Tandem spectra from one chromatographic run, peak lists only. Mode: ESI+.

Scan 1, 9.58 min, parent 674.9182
m/e: 136.008, 608.864, 640.440, 640.945, 641.447, 655.302, 671.508, 672.442, 672.497, 673.122
Intensity: 241, 277, 999, 696, 357, 245, 424, 308, 388, 250

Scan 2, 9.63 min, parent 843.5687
m/e: 226.954, 243.936, 545.407, 796.193, 812.036, 828.630, 835.416, 840.082, 840.330, 841.625
Intensity: 999, 773, 500, 528, 509, 669, 500, 594, 509, 641

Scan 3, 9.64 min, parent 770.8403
m/e: 158.965, 185.994, 226.951, 362.925, 634.878, 637.452, 738.490, 752.492, 767.603, 768.579
Intensity: 361, 219, 999, 396, 972, 242, 403, 265, 319, 292

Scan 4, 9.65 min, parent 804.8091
m/e: 226.949, 377.772, 430.911, 556.848, 772.558, 790.490, 801.593, 802.037, 802.075, 803.078
Intensity: 999, 325, 433, 349, 331, 391, 403, 373, 644, 415

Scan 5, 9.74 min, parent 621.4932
m/e: 226.953, 283.290, 305.146, 371.785, 479.876, 556.543, 595.755, 619.414, 619.457, 619.911
Intensity: 693, 576, 599, 552, 670, 623, 705, 999, 753, 811

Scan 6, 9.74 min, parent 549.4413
m/e: 108.962, 291.190, 337.104, 388.858, 515.864, 516.366, 516.470, 535.711, 546.350, 547.326
Intensity: 926, 744, 762, 999, 835, 981, 744, 908, 781, 817

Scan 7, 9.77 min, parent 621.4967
m/e: 532.029, 569.242, 618.922, 619.388, 619.424, 619.472, 619.504, 619.594, 619.931, 621.506
Intensity: 179, 211, 162, 208, 191, 202, 234, 144, 167, 999

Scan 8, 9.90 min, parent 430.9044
m/e: 89.989, 158.967, 226.912, 226.952, 281.164, 294.945, 311.291, 357.676, 362.927, 428.709
Intensity: 65, 80, 83, 999, 70, 195, 132, 81, 175, 88

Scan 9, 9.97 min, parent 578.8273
m/e: 223.092, 226.949, 238.907, 263.128, 263.166, 446.888, 510.859, 538.290, 557.634, 564.299
Intensity: 391, 381, 525, 566, 536, 494, 999, 422, 381, 443

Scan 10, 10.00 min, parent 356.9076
m/e: 163.075, 191.920, 224.035, 288.921, 289.932, 295.886, 355.185, 355.241, 355.283, 356.905
Intensity: 261, 156, 201, 999, 206, 186, 211, 291, 171, 261

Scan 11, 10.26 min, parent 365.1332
m/e: 128.115, 226.944, 261.143, 264.952, 295.842, 299.182, 317.366, 323.222, 324.849, 365.130
Intensity: 177, 148, 145, 145, 188, 156, 210, 163, 152, 999

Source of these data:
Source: Homo sapiens
MS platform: maXis
Preparation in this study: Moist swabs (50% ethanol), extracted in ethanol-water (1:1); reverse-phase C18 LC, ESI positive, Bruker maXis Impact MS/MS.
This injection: extract: ethanol-water (1:1); clinical group: healthy; material: skin swab; method: electrospray ionization (positive), C18 reverse phase, maXis Impact
Data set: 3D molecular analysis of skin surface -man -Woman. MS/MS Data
